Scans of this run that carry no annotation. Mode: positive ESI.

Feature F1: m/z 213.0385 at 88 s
70.064; 4
86.951; 3
125.026; 3
125.070; 23
137.021; 3
149.058; 6
151.085; 3
153.018; 3
153.066; 2
155.031; 26
167.033; 10
177.001; 3
177.050; 7
195.039; 5
195.077; 100
195.109; 3
213.037; 73

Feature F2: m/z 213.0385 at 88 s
43.053; 3
70.064; 100
72.935; 2
96.068; 3
98.060; 6
121.075; 9
123.091; 2
125.070; 31
126.073; 3
147.088; 3
159.089; 4

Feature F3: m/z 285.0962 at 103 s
41.038; 3
80.061; 6
82.040; 11
85.102; 5
91.053; 3
97.028; 9
100.951; 8
105.953; 5
108.055; 4
113.976; 5
138.024; 5
145.047; 100
145.821; 2
145.967; 2
151.991; 3
153.970; 5
155.986; 8
159.078; 8
163.033; 4
166.961; 3
166.980; 4
167.985; 7
175.073; 13
177.054; 6
182.975; 8
210.969; 8
216.940; 11
239.102; 3

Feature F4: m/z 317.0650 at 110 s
69.708; 19
70.065; 19
72.079; 100
92.466; 4
150.216; 5
240.979; 4

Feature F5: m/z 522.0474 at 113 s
166.979; 3
206.001; 6
214.954; 5
237.996; 4
238.028; 15
248.013; 18
266.023; 43
278.023; 56
279.032; 4
294.018; 100
295.024; 2
304.002; 2
322.014; 91
365.018; 3
365.939; 3
366.003; 60
367.010; 4

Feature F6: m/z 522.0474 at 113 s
86.094; 5
120.997; 5
125.976; 5
164.963; 4
165.972; 31
166.979; 39
167.986; 19
177.971; 5
178.977; 5
179.987; 20
182.004; 10
183.983; 15
194.002; 7
195.983; 5
198.972; 4
206.002; 100
209.997; 4
210.033; 7
238.029; 32
248.013; 51
250.031; 6
265.015; 11
266.023; 33
276.008; 41
277.013; 10
278.029; 6
279.031; 4
294.021; 6

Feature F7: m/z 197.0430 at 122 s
55.053; 93
81.017; 83
111.044; 22
113.014; 7
119.162; 19
122.031; 19
123.057; 18
136.075; 100
138.016; 15

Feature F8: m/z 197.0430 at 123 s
67.053; 68
81.060; 25
93.056; 12
95.006; 11
122.085; 100
122.107; 5

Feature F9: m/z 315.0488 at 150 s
65.045; 4
67.053; 20
70.064; 24
85.016; 21
87.960; 21
95.049; 65
109.027; 40
111.060; 50
136.037; 100
136.078; 2
140.070; 40
179.088; 18
194.054; 5
261.906; 4

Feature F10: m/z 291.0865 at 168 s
41.037; 5
55.017; 10
56.058; 20
57.033; 3
67.053; 7
97.065; 18
120.995; 8
121.063; 4
147.076; 3
149.021; 9
151.039; 10
156.995; 6
159.090; 16
161.060; 5
171.081; 3
175.096; 7
177.019; 100
199.035; 7
199.090; 17
203.033; 31
203.074; 13
205.012; 9
219.066; 24
232.005; 4
255.029; 11
273.041; 18
291.084; 7

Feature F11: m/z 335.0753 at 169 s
56.963; 45
70.066; 40
70.078; 8
87.007; 23
87.018; 7
91.056; 5
107.051; 100
107.087; 3
133.162; 15
136.877; 47
138.951; 45
146.059; 6
174.963; 33
203.051; 37
220.153; 32
258.895; 44

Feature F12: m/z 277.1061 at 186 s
53.038; 96
55.934; 56
83.048; 29
114.045; 100
116.838; 20
120.080; 34
120.141; 6
121.021; 4
149.906; 41
157.073; 51
258.900; 90

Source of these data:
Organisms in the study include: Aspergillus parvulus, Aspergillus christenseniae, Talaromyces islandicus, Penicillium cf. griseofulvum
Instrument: 6545 Q-TOF LC/MS
Title: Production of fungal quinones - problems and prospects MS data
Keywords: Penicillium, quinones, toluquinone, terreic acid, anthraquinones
